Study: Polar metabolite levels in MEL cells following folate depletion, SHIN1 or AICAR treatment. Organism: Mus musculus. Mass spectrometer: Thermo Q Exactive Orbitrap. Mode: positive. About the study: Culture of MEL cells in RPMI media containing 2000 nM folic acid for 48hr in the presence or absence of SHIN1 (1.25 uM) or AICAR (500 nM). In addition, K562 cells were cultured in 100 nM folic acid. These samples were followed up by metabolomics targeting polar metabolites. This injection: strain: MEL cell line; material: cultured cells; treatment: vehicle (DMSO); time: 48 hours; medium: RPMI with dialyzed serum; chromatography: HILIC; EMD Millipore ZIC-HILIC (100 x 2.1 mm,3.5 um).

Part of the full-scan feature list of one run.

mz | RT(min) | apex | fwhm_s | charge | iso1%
347.061 | 3.80 | 3.1e6 | 19 | 1 | 19
364.088 | 3.80 | 2.8e6 | 20 | 1 | 18
267.050 | 3.82 | 2.3e6 | 32 | - | -
171.077 | 3.85 | 9.7e6 | 14 | 1 | 9
231.098 | 3.85 | 2.8e6 | 40 | 1 | 14
127.050 | 3.87 | 4.0e6 | 16 | 1 | 7
150.113 | 3.87 | 3.4e6 | 14 | 1 | 6
131.034 | 3.87 | 3.3e6 | 6 | - | -
217.082 | 3.92 | 1.1e8 | 16 | 1 | 9
243.098 | 3.92 | 1.4e7 | 17 | 1 | 11
150.076 | 3.92 | 1.1e7 | 23 | - | -
239.064 | 3.92 | 2.1e6 | 14 | - | -
180.087 | 3.99 | 2.5e8 | 9 | - | -
271.093 | 3.99 | 4.3e6 | 16 | 1 | 14
343.064 | 3.99 | 3.7e6 | 50 | 1 | 12
310.114 | 3.99 | 3.2e6 | 16 | 1 | 12
338.109 | 4.04 | 5.6e6 | 26 | 1 | 14
120.066 | 4.06 | 4.5e6 | 13 | - | -
249.072 | 4.09 | 4.3e6 | 20 | - | -
180.078 | 4.09 | 2.6e6 | 14 | - | -
215.103 | 4.11 | 2.2e7 | 37 | 1 | 10
157.097 | 4.11 | 1.6e7 | 24 | 1 | 8
180.079 | 4.11 | 2.3e6 | 11 | - | -
180.087 | 4.16 | 3.3e8 | 21 | 1 | 7
252.108 | 4.16 | 8.6e6 | 20 | - | -
112.051 | 4.16 | 4.1e6 | 11 | - | -
284.061 | 4.16 | 2.9e6 | 30 | 1 | 11
185.101 | 4.16 | 2.2e6 | 17 | - | -
105.063 | 4.18 | 4.0e6 | 13 | - | -
99.055 | 4.18 | 3.6e6 | 14 | 1 | 6
87.052 | 4.18 | 2.0e6 | 14 | - | -
81.045 | 4.18 | 1.9e6 | 13 | - | -
301.103 | 4.23 | 1.3e7 | 17 | 1 | 12
161.056 | 4.23 | 8.2e6 | 16 | 1 | 6
118.066 | 4.23 | 5.2e6 | 30 | - | -
368.136 | 4.23 | 5.2e6 | 14 | 1 | 13
141.114 | 4.25 | 3.1e6 | 7 | - | -
180.079 | 4.25 | 2.4e6 | 13 | - | -
136.062 | 4.28 | 4.7e6 | 7 | - | -
302.071 | 4.28 | 3.2e6 | 15 | 1 | 14
386.147 | 4.30 | 2.1e6 | 11 | - | -
120.066 | 4.32 | 6.5e6 | 13 | 1 | 5
162.076 | 4.32 | 4.5e6 | 40 | - | -
203.053 | 4.32 | 4.0e6 | 16 | 1 | 8
130.050 | 4.35 | 4.0e6 | 19 | - | -
257.077 | 4.35 | 2.0e6 | 43 | - | -
143.082 | 4.37 | 2.1e8 | 17 | 1 | 7
136.062 | 4.37 | 7.8e6 | 6 | 1 | 7
125.071 | 4.40 | 8.1e6 | 17 | 1 | 7
113.071 | 4.44 | 1.9e7 | 6 | 1 | 5
370.135 | 4.47 | 3.1e6 | 20 | - | -
214.119 | 4.47 | 2.0e6 | 34 | - | -
217.082 | 4.56 | 6.8e7 | 17 | 1 | 9
141.114 | 4.56 | 2.9e7 | 20 | 1 | 7
199.072 | 4.56 | 1.8e7 | 17 | - | -
191.067 | 4.56 | 4.4e6 | 17 | - | -
167.045 | 4.56 | 3.4e6 | 17 | 1 | 8
137.035 | 4.56 | 2.6e6 | 16 | 1 | 8
261.108 | 4.57 | 2.7e6 | 20 | 1 | 11
173.092 | 4.59 | 8.9e6 | 16 | 1 | 9
239.139 | 4.61 | 2.2e6 | 96 | - | -
118.066 | 4.66 | 5.5e6 | 63 | - | -
261.001 | 4.66 | 3.0e6 | 24 | 1 | 7
246.030 | 4.66 | 2.3e6 | 28 | - | -
240.072 | 4.70 | 8.0e7 | 18 | 1 | 8
245.027 | 4.70 | 2.7e7 | 28 | - | -
205.035 | 4.70 | 1.7e7 | 18 | 1 | 7
382.079 | 4.70 | 8.9e6 | 13 | 1 | 12
469.099 | 4.70 | 5.9e6 | 14 | - | -
475.051 | 4.70 | 5.1e6 | 18 | 1 | 18
410.110 | 4.70 | 2.9e6 | 21 | - | -
381.083 | 4.70 | 2.1e6 | 13 | - | -
470.095 | 4.71 | 2.3e7 | 14 | 1 | 16
278.087 | 4.71 | 4.7e6 | 20 | 1 | 10
188.056 | 4.75 | 3.7e6 | 17 | - | -
289.056 | 4.76 | 6.4e6 | 17 | - | -
113.071 | 4.77 | 2.9e7 | 6 | - | -
185.092 | 4.77 | 7.7e6 | 13 | 1 | 11
220.118 | 4.77 | 7.4e6 | 30 | 1 | 10
354.103 | 4.77 | 3.3e6 | 29 | 1 | 13
192.087 | 4.77 | 2.7e6 | 39 | - | -
267.009 | 4.77 | 2.4e6 | 23 | 1 | 6
380.100 | 4.77 | 2.4e6 | 4 | - | -
187.072 | 4.77 | 2.3e6 | 11 | - | -
155.045 | 4.80 | 3.5e6 | 17 | - | -
628.175 | 4.82 | 4.7e6 | 11 | 1 | 17
344.045 | 4.82 | 2.9e6 | 29 | 1 | 9
220.045 | 4.82 | 2.0e6 | 30 | - | -
398.151 | 4.83 | 2.5e6 | 11 | 1 | 9
166.087 | 4.87 | 1.6e7 | 11 | 1 | 10
120.081 | 4.87 | 8.7e6 | 13 | 1 | 9
176.114 | 4.89 | 1.6e8 | 17 | - | -
129.105 | 4.89 | 6.3e7 | 17 | - | -
201.087 | 4.89 | 3.4e7 | 36 | 1 | 9
175.111 | 4.89 | 1.3e7 | 17 | - | -
128.102 | 4.89 | 4.8e6 | 17 | - | -
111.081 | 4.92 | 3.3e6 | 17 | - | -
150.076 | 5.04 | 3.0e6 | 29 | 1 | 7
253.117 | 5.08 | 3.8e6 | 19 | - | -
254.125 | 5.11 | 5.5e6 | 16 | - | -
